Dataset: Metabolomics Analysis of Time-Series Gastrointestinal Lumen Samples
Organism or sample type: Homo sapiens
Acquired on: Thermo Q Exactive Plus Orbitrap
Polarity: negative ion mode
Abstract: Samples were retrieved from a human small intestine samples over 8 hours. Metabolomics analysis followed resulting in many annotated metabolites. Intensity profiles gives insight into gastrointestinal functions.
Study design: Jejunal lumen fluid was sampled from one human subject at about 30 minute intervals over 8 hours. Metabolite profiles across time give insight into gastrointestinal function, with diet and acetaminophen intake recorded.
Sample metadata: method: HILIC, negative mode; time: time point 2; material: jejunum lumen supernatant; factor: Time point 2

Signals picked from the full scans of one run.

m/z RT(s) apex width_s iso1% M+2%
89.023 118 3.4e5 1 - -
135.009 118 5.4e4 7 - -
89.023 118 3.4e5 1 - -
138.986 118 5.4e4 38 - -
102.955 119 8.5e4 2 - -
98.905 119 9.7e4 4 - -
173.827 120 1.4e5 15 - -
203.996 120 5.2e4 4 - -
136.861 120 2.1e5 43 - -
108.934 120 6.7e4 9 - -
138.018 120 5.4e4 22 - -
247.042 121 7.4e4 7 - -
317.086 121 5.2e4 3 8 -
101.932 121 3.3e5 3 - -
173.044 121 3.1e5 7 - -
134.893 121 1.6e5 5 - -
102.955 121 8.7e4 3 - -
245.046 121 5.9e4 7 - -
89.023 121 3.8e5 4 - -
85.003 122 8.8e4 8 - -
112.984 122 5.0e5 4 - -
98.937 122 1.4e5 6 - -
65.013 123 2.2e5 2 - -
102.955 123 9.4e4 3 - -
180.032 123 2.3e5 4 7 5
96.958 124 1.2e5 11 - -
94.923 125 1.7e5 9 - -
65.013 125 2.6e5 3 5 -
92.926 125 2.3e5 4 - -
84.007 125 1.9e5 6 3 -
112.984 125 4.7e5 4 - -
134.893 125 2.0e5 6 - -
110.974 126 4.9e5 1 - -
102.955 126 7.2e4 1 - -
89.023 127 4.0e5 4 - -
167.045 127 6.7e4 3 - -
132.866 127 4.1e5 1 - -
140.984 127 1.2e5 19 - -
279.071 127 4.7e5 7 12 2
269.042 127 2.8e5 5 10 36
158.081 128 2.0e5 4 9 -
131.033 128 1.6e5 3 - -
102.955 128 8.2e4 3 - -
135.009 128 5.6e4 3 - -
112.984 129 4.5e5 2 - -
84.007 129 2.1e5 5 - -
101.932 130 3.2e5 2 - -
96.958 130 1.4e5 2 - -
171.010 130 3.2e5 5 10 6
119.945 130 2.1e5 8 - -
197.021 130 9.1e4 2 - -
135.009 130 5.3e4 3 - -
89.023 130 4.1e5 3 - -
121.942 130 6.3e4 2 - -
132.866 131 4.5e5 4 - -
65.013 131 3.0e5 1 - -
187.859 131 1.5e5 2 - -
85.003 131 9.5e4 17 - -
216.879 131 8.0e4 2 - -
218.875 131 5.9e4 1 - -
194.854 131 3.0e5 3 - -
196.852 131 2.7e5 3 - -
195.952 131 1.6e5 4 - -
189.856 131 9.6e4 2 - -
207.050 132 4.1e5 4 9 -
89.023 132 3.5e5 5 - -
198.849 132 1.0e5 2 - -
249.920 132 8.4e4 12 19 -
216.875 132 7.3e4 11 - -
201.905 133 5.3e4 14 - -
364.101 133 2.7e5 3 12 35
65.013 133 2.5e5 4 - -
204.931 133 1.4e5 12 - -
225.869 133 1.2e5 10 - -
296.061 133 7.4e4 5 10 -
247.891 133 1.6e5 10 - -
133.013 133 6.1e4 15 - -
110.974 134 3.3e5 2 - -
159.885 134 2.5e5 9 - -
101.932 134 2.9e5 3 - -
336.878 134 7.5e4 7 - -
231.942 135 2.1e5 11 - -
161.883 135 1.6e5 9 - -
283.023 135 1.2e5 3 - -
188.902 135 1.1e5 8 - -
398.071 135 7.6e4 9 - -
62.991 135 9.7e4 8 - -
136.890 136 3.3e5 10 - -
159.917 136 8.8e4 6 - -
193.034 136 2.0e5 6 - -
195.904 136 1.5e5 8 - -
96.958 136 1.3e5 11 - -
174.014 136 5.8e4 5 - -
239.902 136 7.0e4 9 - -
249.890 136 5.9e4 7 - -
135.893 136 1.3e5 10 - -
244.896 136 8.9e4 9 - -
162.912 137 2.3e5 7 - -
210.024 137 7.9e4 6 - -
132.898 137 6.3e4 10 - -
265.911 137 3.1e5 6 11 -
194.904 137 9.0e4 10 - -
282.901 137 6.1e4 5 - -
63.991 137 5.2e5 5 - -
144.922 137 5.1e5 1 - -
240.901 137 3.1e5 9 - -
62.984 137 2.7e5 7 - -
186.904 137 2.1e5 9 - -
65.013 138 3.2e5 7 - -
180.032 138 1.6e5 5 - -
124.982 138 1.2e5 7 - -
163.896 138 5.9e4 81 - -
226.908 138 7.8e4 10 - -
162.938 139 8.1e4 11 - -
119.906 139 8.1e4 8 - -
116.927 139 3.8e5 2 - -
89.023 139 3.3e5 5 - -
167.045 139 8.9e4 3 - -
309.859 139 6.4e4 9 - -
316.920 140 7.4e4 10 - -
131.033 140 1.3e5 5 - -
132.866 140 4.1e5 1 - -
214.878 140 2.9e5 5 4 -
101.932 140 3.0e5 3 - -
202.927 140 7.2e4 12 - -
196.852 141 2.6e5 4 - -
65.013 141 2.0e5 1 - -
194.854 142 2.8e5 4 - -
61.996 142 1.3e5 3 - -
84.007 142 1.2e5 2 - -
198.849 142 9.6e4 4 - -
112.984 142 3.3e5 3 - -
65.013 142 2.2e5 1 - -
119.945 142 1.3e5 1 - -
132.866 142 4.6e5 4 - -
101.932 142 3.5e5 5 - -
187.859 142 1.5e5 6 - -
197.021 142 7.4e4 4 - -
218.875 142 6.3e4 4 - -
96.958 143 1.3e5 1 - -
189.856 143 9.0e4 5 - -
216.879 143 8.3e4 4 - -
89.023 143 5.1e5 1 - -
112.984 143 3.5e5 1 - -
65.013 143 2.2e5 1 - -
65.013 144 3.1e5 3 4 -
219.050 144 1.6e5 5 10 -
112.984 144 3.7e5 1 - -
71.012 144 6.9e4 4 - -
119.945 144 2.4e5 2 - -
210.024 144 6.0e4 4 - -
129.018 145 1.9e5 5 7 -
87.007 145 9.5e4 34 - -
173.025 145 8.1e4 4 - -
121.942 145 7.7e4 17 - -
193.034 145 4.4e5 5 - -
92.926 146 1.2e5 2 - -
140.984 146 1.0e5 5 - -
94.923 146 1.0e5 3 - -
119.945 147 2.2e5 3 - -
135.009 147 5.4e4 3 - -
171.010 147 1.6e5 5 - -
140.984 147 1.1e5 3 - -
92.926 147 1.8e5 2 - -
119.945 148 2.2e5 2 - -
129.029 148 1.0e5 9 - -
102.955 148 7.6e4 5 - -
84.007 148 1.8e5 10 - -
65.013 148 2.9e5 1 - -
85.003 148 1.0e5 11 - -
131.033 148 9.9e4 1 - -
112.984 149 4.4e5 3 - -
102.955 149 7.8e4 4 - -
132.866 150 4.7e5 7 - -
98.937 150 1.5e5 6 - -
167.045 150 6.4e4 5 - -
101.932 150 3.8e5 4 - -
146.937 150 7.3e4 10 - -
98.905 150 6.6e4 10 - -
112.984 150 4.4e5 2 - -
131.033 150 2.4e5 4 7 -
113.925 150 7.8e4 13 - -
85.028 150 6.7e4 4 - -
207.050 150 4.7e5 4 9 2
197.021 150 4.3e5 4 7 34
187.040 150 8.4e4 4 - -
265.018 150 6.4e4 4 - -
89.023 151 4.0e5 3 - -
112.984 152 4.6e5 1 - -
144.065 152 1.0e5 4 - -
132.866 152 4.4e5 1 - -
101.932 152 3.6e5 1 - -
98.937 152 1.5e5 9 - -
213.878 152 1.1e5 32 - -
111.018 152 8.2e4 3 - -
84.007 153 1.8e5 1 2 -
129.935 153 5.8e4 5 - -
92.024 153 5.7e4 85 - -
89.023 153 4.2e5 5 - -
96.958 153 1.3e5 14 - -
94.923 154 1.7e5 5 - -
214.131 154 6.7e4 6 - -
135.009 154 5.4e4 4 - -
102.955 155 7.9e4 2 - -
132.866 155 4.4e5 2 - -
85.003 155 7.6e4 1 - -
119.945 155 1.4e5 2 - -
111.018 155 9.7e4 4 - -
160.934 156 2.3e5 20 - -
132.866 156 4.6e5 1 - -
112.984 156 4.5e5 3 - -
85.003 156 8.7e4 2 - -
135.009 156 5.5e4 2 - -
102.955 157 8.8e4 2 - -
89.023 157 4.1e5 1 - -
129.935 157 5.7e4 14 - -
84.007 157 2.0e5 8 - -
85.003 158 9.2e4 4 - -
112.984 158 4.5e5 5 3 -
209.021 158 2.9e5 4 8 37
92.926 158 2.6e5 12 - -
134.893 158 2.0e5 12 - -
119.945 158 1.5e5 9 - -
96.958 158 1.5e5 2 - -
102.955 158 8.5e4 1 - -
94.923 158 1.7e5 6 - -
113.925 158 8.2e4 13 - -
132.866 159 4.7e5 5 - -
89.023 160 3.9e5 4 - -
92.926 161 2.4e5 2 - -
101.932 162 3.0e5 1 - -
92.926 162 2.4e5 1 - -
132.866 162 4.5e5 4 - -
102.955 162 8.6e4 2 - -
94.923 163 1.5e5 1 - -
98.905 163 6.8e4 4 - -
117.917 163 6.0e4 64 - -
116.919 163 2.0e5 34 - -
98.937 163 1.3e5 3 - -
102.955 163 9.5e4 1 - -
137.034 163 1.0e5 6 - -
92.926 164 2.4e5 2 - -
85.003 164 8.1e4 4 - -
112.984 165 4.5e5 5 - -
89.023 165 4.1e5 3 - -
94.923 165 1.6e5 2 - -
239.058 165 7.3e4 12 - -
94.923 165 1.8e5 1 - -
265.055 165 5.8e4 5 15 -
92.926 166 2.5e5 12 - -
84.007 166 1.5e5 2 - -
132.866 166 4.4e5 3 - -
94.923 166 1.7e5 1 - -
98.937 166 1.4e5 6 - -
140.984 166 1.2e5 25 - -
131.033 166 1.0e5 1 - -
102.955 166 8.6e4 3 - -
138.986 166 5.9e4 21 - -
89.004 167 5.8e4 27 - -
112.984 167 4.6e5 3 - -
84.007 168 1.3e5 1 - -
101.932 168 3.5e5 7 - -
134.893 169 1.4e5 1 - -
112.984 169 4.5e5 1 - -
89.023 169 4.1e5 3 - -
113.925 169 8.4e4 3 - -
85.003 169 8.6e4 3 - -
84.007 170 2.2e5 6 - -
94.923 170 1.7e5 5 - -
112.984 170 4.5e5 2 - -
132.866 170 4.3e5 4 - -
209.021 170 8.3e4 5 11 33
102.955 171 8.6e4 1 - -
219.050 171 1.4e5 7 9 -
101.932 172 3.5e5 4 - -
160.934 172 3.0e5 11 - -
135.009 172 8.0e4 17 - -
98.937 172 1.4e5 4 - -
105.016 172 8.7e4 6 - -
113.925 174 9.3e4 9 - -
137.034 174 6.9e4 5 - -
221.901 174 2.2e5 37 - -
223.899 174 7.9e4 36 - -
315.832 174 6.0e4 8 - -
157.966 174 5.4e4 3 - -
194.904 174 5.4e4 8 - -
132.866 175 4.9e5 3 - -
255.821 175 1.8e5 42 - -
257.818 175 1.7e5 42 - -
173.961 175 1.5e5 4 - -
216.960 175 9.0e4 4 - -
177.911 175 8.2e4 36 - -
207.050 175 8.1e4 6 13 -
113.023 175 7.2e4 11 - -
188.940 175 5.5e4 10 - -
190.075 175 4.0e5 3 5 28
195.012 175 1.6e5 4 - -
87.043 175 1.6e5 4 - -
197.008 175 1.2e5 4 - -
118.034 175 9.2e4 3 - -
165.036 175 7.2e4 3 - -
84.007 176 3.1e5 7 - -
119.030 176 3.0e5 3 5 -
146.995 176 8.6e4 5 - -
183.005 176 8.2e4 4 - -
100.959 176 6.3e4 12 - -
233.040 176 2.5e5 6 - -
65.013 176 2.5e5 19 - -
98.937 176 1.9e5 5 - -
269.017 176 1.4e5 6 9 33
85.003 176 1.2e5 2 - -
133.013 176 1.2e5 4 - -
130.049 176 1.0e5 4 - -
143.008 176 8.9e4 6 - -
193.034 176 7.6e4 4 - -
72.991 176 6.7e4 7 - -
96.958 176 1.7e5 6 - -
102.955 176 1.2e5 7 - -
229.936 176 9.3e4 10 - -
103.038 176 8.2e4 7 - -
163.037 176 8.0e4 5 19 15
235.907 176 7.0e4 5 - -
172.956 176 5.9e4 4 - -
187.940 177 5.0e5 14 - -
165.018 177 2.8e5 7 10 -
134.893 177 2.5e5 2 - -
232.930 177 1.6e5 11 - -
138.986 177 1.0e5 3 - -
118.922 177 5.8e4 8 - -
117.927 177 1.4e5 8 - -
189.056 177 1.0e5 3 - -
68.994 177 6.6e4 16 - -
140.984 177 1.6e5 6 - -
102.930 177 1.3e5 86 15 -
265.147 177 1.1e5 9 14 -
105.016 177 9.7e4 1 - -
196.024 177 7.9e4 7 - -
94.979 177 5.6e4 122 - -
173.925 178 2.2e5 5 - -
129.935 178 1.7e5 3 - -
85.003 178 1.2e5 4 - -
75.007 178 9.6e4 143 - -
98.905 178 8.6e4 14 - -
287.076 178 7.6e4 30 - -
171.945 178 5.7e4 6 - -
141.018 178 5.3e4 40 - -
108.934 178 5.3e4 130 - -
87.007 178 1.5e5 9 - -
115.013 178 8.7e4 5 - -
134.893 178 3.1e5 4 - -
111.005 178 1.2e5 4 - -
115.019 178 8.6e4 4 - -
101.932 178 4.9e5 7 8 -
323.053 178 3.2e5 9 15 34
98.937 178 2.0e5 5 - -
129.935 178 1.7e5 2 - -
138.986 178 1.5e5 7 - -
142.927 178 6.3e4 123 - -
114.932 178 6.1e4 8 - -
99.924 179 1.6e5 72 - -
107.011 179 1.5e5 3 - -
333.081 179 1.3e5 10 16 -
134.893 179 2.4e5 2 - -
105.016 179 1.9e5 2 - -
174.963 179 1.6e5 6 - -
109.007 179 9.0e4 5 - -
106.015 179 8.1e4 7 - -
198.953 179 7.5e4 7 - -
259.815 179 7.3e4 9 - -
142.977 179 6.6e4 32 - -
89.003 179 1.3e5 5 - -
111.006 179 8.2e4 2 - -
161.934 179 7.1e4 23 - -
176.959 179 6.9e4 8 - -
200.948 179 5.6e4 6 - -
159.937 180 1.6e5 21 - -
135.009 180 1.2e5 4 - -
140.982 180 6.9e4 5 - -
164.838 180 5.4e4 48 - -
102.955 180 1.1e5 2 - -
119.906 180 7.0e4 31 - -
171.830 180 4.2e5 128 - -
107.011 180 1.5e5 2 - -
152.017 180 8.8e4 15 - -
155.864 180 8.0e4 90 - -
178.017 180 7.2e4 9 - -
153.014 180 1.1e5 9 - -
150.022 180 6.2e4 14 - -
166.978 180 5.6e4 26 - -
173.827 181 1.1e5 128 - -
179.013 181 1.0e5 10 - -
151.018 181 7.3e4 16 - -
134.893 181 2.2e5 3 - -
116.919 181 2.1e5 10 - -
205.013 181 1.3e5 12 - -
204.016 181 9.8e4 11 - -
113.925 181 9.1e4 4 - -
204.941 181 6.1e4 22 - -
133.010 181 6.3e4 16 - -
153.867 182 1.2e5 86 - -
